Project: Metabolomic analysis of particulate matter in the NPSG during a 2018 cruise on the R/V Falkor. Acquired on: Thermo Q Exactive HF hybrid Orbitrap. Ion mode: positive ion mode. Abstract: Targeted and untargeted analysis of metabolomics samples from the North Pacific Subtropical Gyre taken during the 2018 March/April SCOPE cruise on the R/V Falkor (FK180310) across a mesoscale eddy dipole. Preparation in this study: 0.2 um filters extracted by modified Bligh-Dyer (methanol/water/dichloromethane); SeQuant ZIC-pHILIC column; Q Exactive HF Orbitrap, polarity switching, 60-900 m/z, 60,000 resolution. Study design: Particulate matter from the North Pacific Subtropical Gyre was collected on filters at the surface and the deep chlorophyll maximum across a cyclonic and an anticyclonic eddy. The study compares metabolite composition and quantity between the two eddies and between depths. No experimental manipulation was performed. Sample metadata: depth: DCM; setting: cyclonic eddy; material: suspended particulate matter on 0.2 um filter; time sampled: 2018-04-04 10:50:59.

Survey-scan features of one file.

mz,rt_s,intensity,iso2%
150.078,298,9.3e4,-
321.211,298,6.4e4,-
397.184,298,6.1e4,-
119.069,298,5.4e4,-
362.181,298,5.2e4,-
142.123,298,5.2e4,-
283.283,298,5.3e4,-
221.154,299,6.9e4,-
420.223,299,5.6e4,-
278.212,300,6.4e4,-
313.045,300,4.6e4,-
284.149,301,6.8e4,-
71.050,301,6.8e4,-
336.326,301,6.7e4,-
105.044,301,5.8e4,-
161.133,303,6.2e4,-
367.173,303,5.8e4,-
183.029,303,5.1e4,-
494.296,304,5.6e4,-
184.105,305,6.5e4,-
111.067,305,5.2e4,-
206.139,306,2.3e5,-
315.301,306,5.7e4,-
317.160,306,5.6e4,-
341.104,306,5.5e4,-
476.286,306,5.1e4,-
140.143,307,5.8e4,-
345.190,308,7.4e4,-
214.108,308,5.5e4,-
454.265,309,5.7e4,-
82.053,309,5.5e4,-
221.154,310,6.2e4,-
366.249,311,6.8e4,-
220.118,311,4.8e4,-
384.109,312,2.1e5,-
184.097,312,7.4e4,-
117.103,312,6.1e4,-
354.212,312,5.9e4,-
321.210,312,5.6e4,-
309.131,312,5.5e4,-
205.122,312,5.4e4,-
227.091,312,5.3e4,-
326.056,313,2.3e5,-
77.073,313,1.5e5,-
339.180,313,6.9e4,-
431.003,313,5.5e4,-
149.060,313,5.4e4,-
429.005,314,1.3e5,-
197.122,314,1.3e5,-
112.087,314,4.9e4,-
123.007,315,5.9e4,-
140.107,316,6.6e4,-
379.215,316,6.3e4,-
235.133,316,6.2e4,-
443.226,316,5.5e4,-
313.143,317,5.4e4,-
414.989,317,5.1e4,-
244.191,318,7.2e4,-
251.985,318,6.8e4,-
394.208,318,6.7e4,-
269.175,318,1.3e5,-
163.112,318,1.1e5,-
299.222,318,9.9e4,-
299.185,318,8.1e4,-
189.123,318,8.0e4,-
131.163,318,7.2e4,-
339.142,318,7.2e4,-
283.283,318,6.6e4,-
462.270,318,6.4e4,-
182.118,318,6.3e4,-
369.227,318,6.0e4,-
427.231,319,6.5e4,-
105.043,319,6.3e4,-
266.160,320,1.0e5,-
420.223,320,6.9e4,-
315.301,320,6.1e4,-
346.223,321,2.0e5,-
299.148,321,1.3e5,-
198.113,321,8.4e4,-
169.050,321,6.6e4,-
265.143,321,6.3e4,-
411.989,321,6.1e4,-
111.067,321,5.8e4,-
243.123,322,2.3e5,-
301.165,322,1.5e5,-
73.532,322,7.0e4,-
123.007,322,6.2e4,-
123.117,323,2.6e5,-
228.092,323,1.2e5,-
309.169,323,6.8e4,-
227.091,323,6.1e4,-
233.090,324,3.1e5,-
116.052,324,2.5e5,-
184.064,324,1.5e5,-
167.143,324,7.5e4,-
292.212,324,7.3e4,-
256.154,324,6.5e4,-
393.231,324,5.7e4,-
147.080,324,5.1e4,-
184.097,326,7.5e4,-
84.081,327,7.5e4,-
95.025,327,2.2e5,-
321.210,327,5.6e4,-
335.190,328,1.0e5,-
340.197,328,7.3e4,-
170.089,329,1.0e5,-
141.091,330,3.5e5,-
155.107,330,3.3e5,-
364.233,330,3.2e5,-
125.096,330,2.9e5,-
151.112,330,2.0e5,-
229.144,330,2.0e5,-
129.091,330,1.2e5,-
410.239,330,1.1e5,-
348.238,330,1.1e5,-
161.096,330,9.9e4,-
420.223,330,9.4e4,-
243.207,330,7.2e4,-
105.044,330,6.4e4,-
107.086,331,2.7e5,-
127.076,331,2.6e5,-
285.170,331,1.6e5,-
273.133,331,1.2e5,-
221.117,331,8.6e4,-
117.103,331,6.5e4,-
221.154,331,6.1e4,-
292.014,333,3.4e5,-
94.546,333,1.9e5,-
454.265,333,7.8e4,-
244.191,333,7.7e4,-
228.131,333,7.0e4,-
288.181,334,3.5e5,-
171.102,334,3.3e5,-
378.212,334,3.3e5,-
255.159,334,2.0e5,-
382.244,334,2.0e5,-
394.244,334,1.4e5,-
119.992,334,1.4e5,-
215.164,334,1.3e5,-
306.155,334,1.2e5,-
196.097,334,1.2e5,-
165.114,334,1.2e5,-
318.155,334,1.1e5,-
292.139,334,1.1e5,-
392.264,334,1.0e5,-
310.186,334,1.0e5,-
165.128,334,1.0e5,-
177.091,334,9.2e4,-
397.184,334,9.0e4,-
259.118,334,9.0e4,-
251.164,334,8.8e4,-
230.175,334,8.3e4,-
152.082,334,8.3e4,-
139.087,334,7.8e4,-
100.937,334,7.7e4,-
164.107,334,7.5e4,-
276.181,335,2.3e5,-
257.139,335,1.8e5,-
352.197,335,1.7e5,-
364.197,335,1.5e5,-
373.094,335,1.5e5,-
374.217,335,1.4e5,-
166.098,335,1.3e5,-
360.202,335,1.2e5,-
154.123,335,1.2e5,-
253.180,335,1.1e5,-
424.254,335,1.1e5,-
246.134,335,1.0e5,-
140.107,335,9.3e4,-
289.165,335,9.1e4,-
256.154,335,7.8e4,-
149.060,335,7.7e4,-
141.054,335,6.3e4,-
276.196,335,2.4e5,-
241.144,335,2.1e5,-
317.160,335,1.2e5,-
209.154,335,1.1e5,-
153.127,335,9.2e4,-
422.275,335,8.9e4,-
165.062,335,8.7e4,-
365.236,335,8.1e4,-
259.154,335,7.5e4,-
243.159,335,7.1e4,-
367.173,335,7.1e4,-
193.123,336,2.5e5,-
274.165,336,2.4e5,-
215.128,336,2.4e5,-
209.117,336,1.9e5,-
271.154,336,1.9e5,-
302.160,336,1.6e5,-
350.181,336,1.3e5,-
316.176,336,1.3e5,-
274.274,336,1.3e5,-
399.200,336,1.2e5,-
165.988,336,1.1e5,-
346.186,336,1.1e5,-
245.139,336,1.0e5,-
357.191,336,1.0e5,-
149.133,336,9.5e4,-
183.138,336,8.9e4,-
